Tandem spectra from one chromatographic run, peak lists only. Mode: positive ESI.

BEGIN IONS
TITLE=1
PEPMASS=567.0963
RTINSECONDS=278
360.126 21
396.079 14
402.136 35
403.136 11
436.096 24
487.129 11
531.121 29
532.116 12
565.083 100
567.097 98
END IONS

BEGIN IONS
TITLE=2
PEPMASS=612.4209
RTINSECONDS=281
100.114 8
101.117 10
156.140 10
210.149 22
211.147 8
310.164 39
311.166 9
312.180 100
313.183 26
388.153 9
END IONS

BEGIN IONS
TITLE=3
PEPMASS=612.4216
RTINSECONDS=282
100.112 8
156.137 10
157.087 4
185.081 5
210.149 19
228.159 8
301.249 5
310.165 14
312.180 100
313.184 19
END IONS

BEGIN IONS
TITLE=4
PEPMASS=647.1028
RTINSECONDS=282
212.163 32
241.066 100
250.142 80
268.156 61
368.167 88
369.172 30
395.252 34
422.117 35
495.271 36
537.355 56
END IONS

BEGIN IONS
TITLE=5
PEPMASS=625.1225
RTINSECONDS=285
166.032 34
184.043 21
190.019 20
200.165 19
210.148 89
212.074 46
228.160 100
326.159 55
328.176 21
625.117 37
END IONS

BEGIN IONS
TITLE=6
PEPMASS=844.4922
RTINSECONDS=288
182.116 16
313.249 26
357.181 20
405.150 32
440.350 30
442.187 14
484.278 18
532.245 34
533.254 15
844.487 100
END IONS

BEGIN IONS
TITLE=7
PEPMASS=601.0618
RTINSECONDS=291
377.026 20
394.087 19
436.097 34
437.101 9
438.093 25
476.068 10
565.082 57
566.088 36
567.078 36
601.059 100
END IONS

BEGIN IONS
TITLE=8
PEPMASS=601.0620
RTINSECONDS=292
377.024 15
394.085 32
436.097 72
437.100 20
438.095 17
565.084 93
566.089 22
567.081 40
568.085 21
601.060 100
END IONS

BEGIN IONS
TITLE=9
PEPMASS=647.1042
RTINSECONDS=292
211.997 10
234.056 14
241.068 11
333.101 10
368.169 12
422.115 100
423.119 40
424.112 45
611.121 22
647.104 91
END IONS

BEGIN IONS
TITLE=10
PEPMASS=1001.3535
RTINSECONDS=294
565.084 100
566.087 31
567.082 38
568.085 13
601.061 97
602.063 29
603.059 58
604.061 18
605.056 18
606.056 6
END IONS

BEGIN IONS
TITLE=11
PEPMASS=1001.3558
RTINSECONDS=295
565.082 100
566.090 32
567.078 53
568.081 10
569.080 8
601.060 100
602.060 28
603.056 68
604.058 20
605.054 19
END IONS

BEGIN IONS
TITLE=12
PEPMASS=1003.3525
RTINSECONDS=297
565.083 81
566.086 26
567.080 40
568.083 13
601.059 100
602.066 34
603.056 73
604.059 20
605.054 30
606.057 10
END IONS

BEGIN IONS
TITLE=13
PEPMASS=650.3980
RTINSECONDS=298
210.148 12
241.070 15
422.115 13
424.110 12
495.263 10
611.120 9
613.124 11
647.102 26
648.102 24
650.398 100
END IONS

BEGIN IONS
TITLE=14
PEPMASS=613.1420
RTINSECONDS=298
100.111 20
200.164 23
210.150 21
228.158 100
310.165 35
312.178 30
385.269 19
420.146 51
421.148 23
613.140 43
END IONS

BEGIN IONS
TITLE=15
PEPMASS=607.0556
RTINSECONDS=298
396.078 27
397.083 20
438.093 39
439.095 34
566.081 28
567.080 73
568.083 35
569.079 22
604.059 78
605.056 100
END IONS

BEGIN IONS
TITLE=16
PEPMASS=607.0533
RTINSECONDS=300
437.098 21
438.092 30
439.095 13
566.087 25
567.082 59
568.084 40
569.077 20
603.059 11
604.062 68
605.056 100
END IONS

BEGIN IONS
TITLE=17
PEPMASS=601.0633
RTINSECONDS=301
377.023 3
394.084 8
436.096 20
437.097 5
438.092 6
565.083 56
566.088 15
567.081 16
568.083 3
601.061 100
END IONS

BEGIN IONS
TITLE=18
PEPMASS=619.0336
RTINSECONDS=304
168.101 7
228.159 16
250.151 8
331.187 16
581.057 21
582.061 9
583.058 15
617.034 100
617.156 7
619.031 96
END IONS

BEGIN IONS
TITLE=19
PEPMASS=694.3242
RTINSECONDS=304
167.071 9
217.114 10
370.180 9
453.151 11
592.009 10
661.936 10
662.300 29
663.300 17
664.303 16
694.324 100
END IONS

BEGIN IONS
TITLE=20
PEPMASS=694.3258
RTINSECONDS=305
423.280 4
576.221 4
577.229 4
608.261 4
635.145 4
662.298 20
663.308 16
664.301 4
692.314 4
694.322 100
END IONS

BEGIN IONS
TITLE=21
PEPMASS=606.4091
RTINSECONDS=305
210.147 57
436.093 39
565.083 36
567.081 84
568.082 48
569.068 45
569.079 40
603.057 100
604.059 63
606.405 51
END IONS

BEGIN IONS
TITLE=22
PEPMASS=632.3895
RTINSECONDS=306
210.148 4
223.056 9
240.158 5
250.141 8
260.125 10
262.137 10
377.240 5
378.187 13
379.187 5
632.387 100
END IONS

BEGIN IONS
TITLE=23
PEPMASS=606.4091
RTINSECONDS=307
210.149 71
310.163 39
438.093 100
439.099 41
565.083 78
567.080 83
568.084 36
603.054 77
604.061 77
606.408 56
END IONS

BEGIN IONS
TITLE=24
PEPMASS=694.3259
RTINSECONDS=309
487.195 2
576.227 5
577.229 3
608.250 3
609.257 2
634.292 2
662.298 32
663.298 10
664.300 3
694.324 100
END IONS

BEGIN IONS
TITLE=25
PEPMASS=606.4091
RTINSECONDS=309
210.149 100
212.166 21
310.163 26
438.090 40
565.089 38
567.079 66
568.083 42
603.059 73
604.062 42
606.405 83
END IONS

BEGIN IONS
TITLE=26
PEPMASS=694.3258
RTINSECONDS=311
401.133 2
576.224 5
577.225 2
608.252 4
609.248 2
662.298 26
663.299 9
664.296 3
665.294 2
694.324 100
END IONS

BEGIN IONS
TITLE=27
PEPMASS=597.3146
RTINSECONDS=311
184.046 22
207.102 28
228.158 37
309.203 57
363.009 24
377.017 22
394.085 30
436.093 87
565.084 100
566.086 31
END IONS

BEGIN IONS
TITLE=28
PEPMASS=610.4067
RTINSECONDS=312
100.111 23
155.067 19
156.137 16
200.165 27
210.149 100
228.160 89
310.166 46
311.167 19
312.180 26
385.271 26
END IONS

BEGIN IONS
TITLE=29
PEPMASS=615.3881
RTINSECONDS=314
156.145 9
166.077 11
210.148 100
211.153 12
228.159 38
240.159 9
365.159 23
385.273 19
420.139 9
581.049 20
END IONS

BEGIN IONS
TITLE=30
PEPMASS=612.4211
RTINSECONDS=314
100.111 8
155.071 10
200.162 8
210.148 100
211.150 10
228.159 35
229.163 9
310.167 63
311.170 7
385.271 17
END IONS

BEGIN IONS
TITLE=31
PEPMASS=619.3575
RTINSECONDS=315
210.148 23
211.056 3
211.151 13
265.106 4
365.157 25
366.159 5
492.256 5
581.053 4
617.032 14
619.356 100
END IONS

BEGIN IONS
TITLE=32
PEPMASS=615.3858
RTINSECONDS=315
100.114 8
200.165 7
210.149 100
211.152 13
223.055 7
228.160 10
229.159 6
365.158 23
385.267 7
492.257 7
END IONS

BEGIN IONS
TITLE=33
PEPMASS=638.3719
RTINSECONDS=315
210.150 56
265.105 28
365.161 58
381.211 30
383.168 89
634.394 36
635.319 35
635.407 82
636.332 45
638.371 100
END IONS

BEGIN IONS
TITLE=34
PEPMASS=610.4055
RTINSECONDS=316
100.110 20
155.073 21
156.141 14
200.168 14
210.148 100
211.152 38
228.160 36
301.243 15
310.166 52
385.269 12
END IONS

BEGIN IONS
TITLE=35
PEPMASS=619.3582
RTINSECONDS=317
210.149 24
211.153 11
232.131 3
265.106 3
365.157 28
366.161 4
492.254 4
581.050 5
617.036 4
619.357 100
END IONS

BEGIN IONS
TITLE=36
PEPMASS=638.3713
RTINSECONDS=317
210.149 100
225.070 35
365.152 54
383.163 61
384.172 55
635.315 29
635.342 49
635.407 100
636.332 38
638.370 84
END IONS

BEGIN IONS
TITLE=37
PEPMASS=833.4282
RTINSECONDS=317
386.118 48
459.552 53
559.273 100
579.254 58
580.270 58
582.906 45
587.282 54
682.313 53
715.218 44
833.430 52
END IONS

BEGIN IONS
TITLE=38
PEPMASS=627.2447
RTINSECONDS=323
156.139 25
166.034 36
210.150 38
223.057 100
228.155 18
328.174 21
350.157 29
383.073 27
477.255 18
627.241 33
END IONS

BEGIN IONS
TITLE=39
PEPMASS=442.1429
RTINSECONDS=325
108.092 6
182.115 6
188.094 6
234.051 5
406.163 36
407.172 12
427.105 6
440.156 6
440.348 6
442.142 100
END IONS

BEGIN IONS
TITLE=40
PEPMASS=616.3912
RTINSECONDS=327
189.091 8
210.148 100
211.153 24
228.162 20
365.157 38
366.163 12
493.245 11
505.322 9
548.048 8
570.242 8
END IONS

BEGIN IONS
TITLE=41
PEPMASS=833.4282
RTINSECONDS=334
466.181 44
484.188 51
485.190 32
559.272 54
579.262 100
587.260 63
597.275 39
682.319 47
689.310 41
833.424 51
END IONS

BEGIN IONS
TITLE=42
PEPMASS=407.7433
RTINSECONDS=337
104.071 15
182.064 21
217.155 13
258.207 31
259.212 9
343.258 10
356.209 18
356.718 13
371.288 15
407.744 100
END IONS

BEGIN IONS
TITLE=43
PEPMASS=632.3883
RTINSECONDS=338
168.098 10
210.146 23
223.058 26
225.075 13
238.144 10
250.137 8
268.151 14
350.157 17
352.170 14
632.388 100
END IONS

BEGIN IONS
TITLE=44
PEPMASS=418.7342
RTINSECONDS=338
142.093 8
199.070 9
268.042 8
300.823 9
313.148 8
331.153 22
362.186 8
362.702 10
393.274 21
418.735 100
END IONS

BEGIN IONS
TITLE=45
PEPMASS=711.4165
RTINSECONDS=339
189.056 15
379.084 16
407.080 16
577.169 57
578.169 15
621.158 100
622.162 14
623.156 13
679.199 84
680.207 44
END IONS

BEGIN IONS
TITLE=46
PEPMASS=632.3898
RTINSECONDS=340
141.052 10
210.147 11
223.060 20
225.071 8
238.147 8
250.141 24
268.152 11
350.159 10
537.355 10
632.389 100
END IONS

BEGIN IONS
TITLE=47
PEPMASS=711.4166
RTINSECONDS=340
156.140 16
250.095 16
384.193 14
577.167 48
578.170 14
621.156 76
622.157 27
623.153 17
679.196 100
680.191 24
END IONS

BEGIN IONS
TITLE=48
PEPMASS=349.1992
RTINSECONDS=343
196.989 10
286.296 10
300.086 19
313.050 10
319.054 10
324.875 11
325.679 12
328.159 10
336.924 9
349.197 100
END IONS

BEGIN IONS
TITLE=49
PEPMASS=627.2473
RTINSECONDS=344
141.048 21
168.100 20
184.043 24
210.145 31
537.349 30
549.222 17
550.215 18
568.231 18
609.232 19
627.245 100
END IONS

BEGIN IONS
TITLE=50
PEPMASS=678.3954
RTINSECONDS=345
210.148 15
249.061 12
530.128 12
539.352 12
611.348 14
632.387 100
633.392 56
634.394 12
675.405 14
678.390 71
END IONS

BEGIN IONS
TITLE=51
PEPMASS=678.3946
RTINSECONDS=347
210.146 10
236.086 6
269.064 14
363.187 6
378.190 17
396.164 8
632.387 100
633.390 59
634.393 18
678.393 46
END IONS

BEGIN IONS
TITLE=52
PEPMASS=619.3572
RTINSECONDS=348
100.109 14
225.115 8
228.163 9
365.156 49
378.184 10
580.097 11
616.352 9
617.068 11
617.345 8
619.354 100
END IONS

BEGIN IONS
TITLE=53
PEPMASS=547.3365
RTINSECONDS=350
133.104 8
139.089 8
182.153 8
242.291 9
278.224 8
328.242 9
376.157 9
405.274 15
498.953 11
547.335 100
END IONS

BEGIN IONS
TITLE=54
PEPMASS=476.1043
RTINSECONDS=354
220.036 6
252.065 5
394.209 4
424.923 4
440.126 100
441.130 10
442.120 27
443.121 5
474.376 5
476.100 22
END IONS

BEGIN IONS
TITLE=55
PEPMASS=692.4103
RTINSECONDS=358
210.148 9
236.090 7
260.125 16
363.185 11
378.185 11
632.388 100
633.388 50
634.387 13
636.173 5
692.408 61
END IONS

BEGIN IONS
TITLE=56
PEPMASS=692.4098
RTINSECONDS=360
210.147 9
220.133 4
236.091 9
260.120 6
261.123 5
378.189 9
632.387 100
633.391 39
634.393 18
692.408 35
END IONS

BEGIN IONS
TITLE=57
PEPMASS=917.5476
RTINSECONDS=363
226.951 79
279.897 75
309.100 93
436.194 92
563.291 80
663.341 95
671.381 80
799.841 100
914.823 85
917.538 90
END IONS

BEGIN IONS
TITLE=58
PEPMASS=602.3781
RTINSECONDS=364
148.081 6
210.149 9
232.128 7
262.140 16
263.143 8
269.967 5
322.173 5
362.194 13
599.331 6
602.376 100
END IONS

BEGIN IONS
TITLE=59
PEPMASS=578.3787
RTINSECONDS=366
141.052 15
168.097 6
178.085 7
210.150 31
211.153 6
250.141 10
268.152 8
532.372 11
533.377 8
578.378 100
END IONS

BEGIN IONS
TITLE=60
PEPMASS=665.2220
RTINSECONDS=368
329.100 7
387.173 7
417.138 6
454.215 5
527.269 6
586.260 5
587.268 6
629.245 21
631.242 5
665.221 100
END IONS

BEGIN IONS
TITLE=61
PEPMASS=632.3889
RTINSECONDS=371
168.032 7
178.085 11
250.143 12
260.126 12
261.125 11
268.152 15
430.912 8
532.330 8
557.200 7
632.384 100
END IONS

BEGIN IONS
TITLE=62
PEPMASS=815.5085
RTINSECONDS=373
100.112 9
104.070 9
182.061 9
343.067 10
372.977 10
410.334 10
430.175 10
614.149 11
630.809 10
815.510 100
END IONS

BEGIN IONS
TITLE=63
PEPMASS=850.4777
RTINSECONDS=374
226.950 3
412.163 3
413.170 4
484.187 15
593.275 16
594.274 5
595.266 4
611.287 6
696.334 9
850.474 100
END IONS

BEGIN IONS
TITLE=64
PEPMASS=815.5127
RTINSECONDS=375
213.157 9
217.042 8
226.955 8
232.175 9
506.776 8
557.290 8
718.713 8
747.282 9
812.459 9
815.508 100
END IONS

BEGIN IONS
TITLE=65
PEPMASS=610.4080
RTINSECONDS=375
157.083 10
166.082 9
187.044 11
210.148 100
211.150 30
401.260 12
402.255 12
458.843 11
466.699 9
551.224 9
END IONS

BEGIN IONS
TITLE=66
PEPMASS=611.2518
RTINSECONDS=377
127.129 6
182.156 6
210.148 100
211.153 11
301.247 8
397.197 6
401.269 20
551.219 15
570.242 6
611.250 13
END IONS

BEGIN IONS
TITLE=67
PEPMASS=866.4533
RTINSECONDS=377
327.179 9
357.153 9
438.164 10
500.159 18
501.152 13
588.363 9
609.259 12
610.254 12
864.455 34
866.449 100
END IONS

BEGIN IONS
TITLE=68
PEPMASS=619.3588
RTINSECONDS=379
156.142 10
165.103 10
210.149 26
211.151 24
265.109 10
365.157 21
366.161 13
425.761 12
578.159 10
619.354 100
END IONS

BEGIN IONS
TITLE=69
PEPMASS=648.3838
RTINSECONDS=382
156.141 9
168.101 11
182.161 9
232.128 18
239.053 24
250.146 12
441.180 9
447.885 10
467.174 10
648.384 100
END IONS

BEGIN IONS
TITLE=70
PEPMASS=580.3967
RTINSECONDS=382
182.121 7
195.125 9
196.132 31
210.149 100
211.156 16
226.145 6
371.251 7
372.266 8
415.263 6
578.380 9
END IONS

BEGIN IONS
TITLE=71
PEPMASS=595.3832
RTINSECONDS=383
100.117 5
171.070 5
211.152 5
243.107 4
356.655 5
357.663 4
414.766 5
509.278 5
593.379 15
595.382 100
END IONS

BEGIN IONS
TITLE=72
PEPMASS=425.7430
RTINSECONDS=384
126.051 6
253.155 6
280.186 9
359.141 7
362.190 18
385.308 8
399.139 9
407.290 18
412.162 7
425.741 100
END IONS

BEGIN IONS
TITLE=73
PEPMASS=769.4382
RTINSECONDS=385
467.040 5
491.265 6
498.264 6
584.335 14
585.326 7
656.353 12
657.354 8
658.343 6
726.422 6
769.430 100
END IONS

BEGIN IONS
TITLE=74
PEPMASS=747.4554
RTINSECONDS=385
128.107 13
158.117 13
164.107 11
168.102 21
186.112 11
288.160 100
300.181 23
306.167 19
460.301 42
747.454 84
END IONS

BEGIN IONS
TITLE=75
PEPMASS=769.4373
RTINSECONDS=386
292.911 2
416.258 2
540.305 4
584.330 3
585.337 3
656.347 4
697.412 3
701.182 3
725.404 6
769.435 100
END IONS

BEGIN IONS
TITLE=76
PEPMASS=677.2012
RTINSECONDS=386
121.101 13
157.084 15
180.046 20
197.075 15
198.058 31
215.086 20
225.069 18
399.148 13
457.154 18
677.199 100
END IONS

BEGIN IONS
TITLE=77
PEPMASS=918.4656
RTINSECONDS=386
361.096 17
429.197 15
465.218 16
472.220 17
593.264 21
638.545 16
689.332 16
850.474 100
851.480 75
852.480 19
END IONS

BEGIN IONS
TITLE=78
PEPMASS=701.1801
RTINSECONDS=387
415.138 15
417.143 17
449.124 15
461.113 15
622.198 15
663.207 58
664.206 40
665.204 34
699.179 82
701.178 100
END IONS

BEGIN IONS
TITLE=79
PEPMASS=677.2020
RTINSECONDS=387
121.103 9
140.051 5
157.082 5
197.075 8
198.059 12
215.082 6
243.077 6
310.150 4
641.216 5
677.201 100
END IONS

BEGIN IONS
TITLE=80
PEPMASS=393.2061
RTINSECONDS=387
122.070 7
164.135 8
237.982 8
321.166 8
350.770 10
356.425 8
358.996 8
359.219 7
391.244 10
393.202 100
END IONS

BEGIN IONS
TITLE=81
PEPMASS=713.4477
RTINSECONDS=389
210.144 7
226.954 6
359.197 27
360.190 14
361.206 7
371.169 8
459.240 34
460.249 16
604.382 8
713.448 100
END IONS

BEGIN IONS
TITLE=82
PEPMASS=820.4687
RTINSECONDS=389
362.148 10
410.213 11
415.190 11
454.180 19
563.266 37
581.276 19
624.177 10
666.326 16
816.482 10
820.462 100
END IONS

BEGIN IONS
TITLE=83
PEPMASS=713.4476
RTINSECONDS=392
210.149 5
303.130 3
359.194 34
360.193 5
361.209 3
459.247 35
460.249 9
461.258 3
586.343 10
713.444 100
END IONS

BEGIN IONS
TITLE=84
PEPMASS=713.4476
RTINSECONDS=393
210.149 3
303.130 2
359.194 18
360.198 4
377.236 2
459.248 21
460.250 9
461.252 2
586.345 4
713.445 100
END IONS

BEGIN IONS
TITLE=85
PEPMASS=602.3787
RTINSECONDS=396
222.145 3
262.140 17
263.149 3
306.131 3
348.177 9
362.193 44
363.200 6
364.198 3
475.280 5
602.377 100
END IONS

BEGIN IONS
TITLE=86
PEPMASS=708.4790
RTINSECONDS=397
210.146 60
211.158 19
264.968 20
280.115 22
359.195 79
383.286 21
459.246 100
586.343 51
632.397 28
708.476 57
END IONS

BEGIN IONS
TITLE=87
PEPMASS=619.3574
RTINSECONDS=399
210.149 19
262.144 12
362.191 23
363.193 11
365.157 32
366.157 10
616.395 71
617.340 13
617.396 49
619.356 100
END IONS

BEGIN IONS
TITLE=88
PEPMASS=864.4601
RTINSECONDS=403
210.148 12
308.874 10
385.196 11
581.285 11
708.344 14
709.349 9
761.379 15
805.466 18
862.478 100
864.467 95
END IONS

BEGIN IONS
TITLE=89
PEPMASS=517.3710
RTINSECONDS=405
107.968 8
202.975 9
251.009 8
270.321 7
271.057 10
330.275 7
364.147 8
425.149 8
510.696 7
517.370 100
END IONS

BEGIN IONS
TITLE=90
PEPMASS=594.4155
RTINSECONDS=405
173.090 9
210.149 100
211.151 15
272.334 9
336.154 9
353.272 9
385.269 14
394.908 10
501.188 10
594.412 12
END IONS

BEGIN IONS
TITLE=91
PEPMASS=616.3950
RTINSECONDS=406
210.148 7
211.150 2
232.131 3
262.143 20
263.140 4
362.194 38
363.198 9
365.154 7
489.292 3
616.393 100
END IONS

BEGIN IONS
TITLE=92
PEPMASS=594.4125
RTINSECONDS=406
82.905 5
166.086 8
210.054 6
210.149 100
210.183 5
211.153 16
288.906 6
385.268 13
388.156 7
594.416 7
END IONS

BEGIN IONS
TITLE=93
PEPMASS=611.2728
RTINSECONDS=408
196.131 9
210.152 18
244.154 7
262.142 44
362.192 100
489.287 11
489.340 9
502.322 9
609.282 16
609.398 12
END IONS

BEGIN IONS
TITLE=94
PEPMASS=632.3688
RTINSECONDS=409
158.965 10
225.100 10
322.158 12
348.184 10
352.172 19
362.927 11
379.168 11
543.895 10
588.749 10
632.364 100
END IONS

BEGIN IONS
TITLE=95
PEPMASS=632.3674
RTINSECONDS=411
136.112 8
225.067 7
362.190 8
378.166 26
459.253 7
488.767 7
495.859 7
629.464 7
630.359 8
632.365 100
END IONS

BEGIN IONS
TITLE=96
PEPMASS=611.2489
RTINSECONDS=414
210.151 13
232.134 7
250.145 5
262.142 58
263.162 5
362.193 100
377.239 6
489.293 18
502.319 5
611.255 6
END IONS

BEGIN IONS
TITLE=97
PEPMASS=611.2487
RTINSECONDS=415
180.137 5
210.149 9
238.105 4
262.141 40
306.128 4
362.193 100
377.236 4
489.292 11
502.328 4
609.393 6
END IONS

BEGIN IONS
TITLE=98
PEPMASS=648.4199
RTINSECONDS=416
226.955 11
239.092 13
262.141 8
294.165 10
362.196 25
394.223 15
448.905 8
616.386 9
631.439 9
648.417 100
END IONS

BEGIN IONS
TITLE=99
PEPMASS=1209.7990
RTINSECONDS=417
227.961 4
232.133 3
489.309 3
565.229 3
616.391 100
617.393 40
617.557 3
618.402 10
619.409 7
983.939 3
END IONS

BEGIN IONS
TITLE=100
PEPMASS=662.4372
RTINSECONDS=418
144.100 14
250.141 12
268.152 8
268.196 18
290.170 8
291.180 8
531.802 9
563.378 8
570.832 7
662.435 100
END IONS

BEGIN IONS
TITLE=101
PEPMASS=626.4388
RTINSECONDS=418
121.109 10
199.123 8
210.149 100
210.233 9
211.152 19
254.188 9
326.201 12
547.224 8
594.401 8
623.241 10
END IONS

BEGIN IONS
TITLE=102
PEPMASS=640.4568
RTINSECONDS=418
100.115 15
144.104 9
200.162 13
228.159 100
229.161 18
268.189 17
402.850 10
413.300 21
414.302 17
583.156 9
END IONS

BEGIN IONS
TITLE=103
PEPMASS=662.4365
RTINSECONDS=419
141.052 9
144.102 11
168.100 6
250.141 7
268.153 8
268.192 12
269.195 7
290.173 8
395.248 5
662.435 100
END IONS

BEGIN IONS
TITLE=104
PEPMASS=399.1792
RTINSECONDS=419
120.086 8
168.094 7
229.162 7
287.210 8
316.681 9
321.249 10
341.164 9
361.263 7
367.677 8
399.178 100
END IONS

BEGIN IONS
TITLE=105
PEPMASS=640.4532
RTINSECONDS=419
100.112 12
101.089 6
144.103 7
200.167 35
210.150 7
227.922 6
228.160 100
229.163 10
268.192 21
413.300 24
END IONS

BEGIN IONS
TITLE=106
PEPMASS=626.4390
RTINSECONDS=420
146.124 12
147.076 9
196.129 10
198.119 16
210.150 100
211.152 28
229.165 10
326.201 12
385.271 14
594.407 17
END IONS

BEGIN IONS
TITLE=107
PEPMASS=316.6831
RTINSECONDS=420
98.062 4
100.112 11
137.038 4
182.156 5
210.150 10
211.164 4
234.113 5
240.143 4
315.182 4
316.683 100
END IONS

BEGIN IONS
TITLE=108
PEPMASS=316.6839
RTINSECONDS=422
100.111 9
163.143 4
210.151 11
211.149 8
252.125 10
282.103 6
296.120 5
305.164 4
314.342 5
316.683 100
END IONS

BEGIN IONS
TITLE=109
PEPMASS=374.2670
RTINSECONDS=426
126.094 5
213.126 4
258.986 4
316.686 16
317.185 9
325.688 5
326.197 5
333.201 4
343.230 4
374.267 100
END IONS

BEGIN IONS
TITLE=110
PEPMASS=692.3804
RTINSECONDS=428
158.965 16
210.149 12
517.262 11
547.270 9
555.289 9
579.291 19
580.294 15
605.334 16
690.430 9
692.380 100
END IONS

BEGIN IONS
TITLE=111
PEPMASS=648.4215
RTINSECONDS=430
210.148 5
232.131 2
262.141 14
263.144 3
362.193 17
363.194 3
394.220 9
395.221 3
489.294 3
648.420 100
END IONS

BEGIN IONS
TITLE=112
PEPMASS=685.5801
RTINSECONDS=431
156.140 8
210.154 7
262.140 21
362.193 35
490.296 9
502.304 7
616.392 100
617.390 25
618.398 10
685.589 8
END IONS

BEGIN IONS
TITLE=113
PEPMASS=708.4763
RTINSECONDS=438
156.136 14
158.969 16
226.951 19
282.226 11
337.222 10
395.260 11
551.404 11
586.497 12
628.787 11
708.477 100
END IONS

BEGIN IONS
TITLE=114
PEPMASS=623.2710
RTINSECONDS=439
196.133 20
210.149 100
263.118 9
365.197 11
385.268 10
490.296 9
561.247 19
619.433 14
620.440 30
621.439 16
END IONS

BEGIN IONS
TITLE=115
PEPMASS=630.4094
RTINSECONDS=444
180.141 12
209.201 11
262.141 33
319.224 100
320.225 24
362.191 11
376.207 40
377.212 13
503.311 22
630.409 81
END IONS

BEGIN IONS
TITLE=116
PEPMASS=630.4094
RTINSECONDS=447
224.165 13
225.072 9
225.169 9
262.139 31
319.224 100
320.221 12
337.237 13
376.209 52
377.214 14
630.403 67
END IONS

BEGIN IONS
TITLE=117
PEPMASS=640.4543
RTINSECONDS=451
156.139 6
210.149 100
211.151 29
340.211 14
385.268 10
431.306 11
467.333 6
594.415 15
595.417 9
596.415 9
END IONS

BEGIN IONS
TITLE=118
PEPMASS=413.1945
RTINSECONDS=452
210.146 4
222.237 5
248.106 4
267.097 4
304.260 4
337.236 14
356.425 5
378.146 4
410.246 4
413.193 100
END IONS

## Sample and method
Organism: Cyanobacteria
Mass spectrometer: maXis
Preparation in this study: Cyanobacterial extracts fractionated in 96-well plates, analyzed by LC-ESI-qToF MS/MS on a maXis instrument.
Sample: method: LC-ESI-qToF MS/MS, maXis
Project: Cyanobacteria
MassIVE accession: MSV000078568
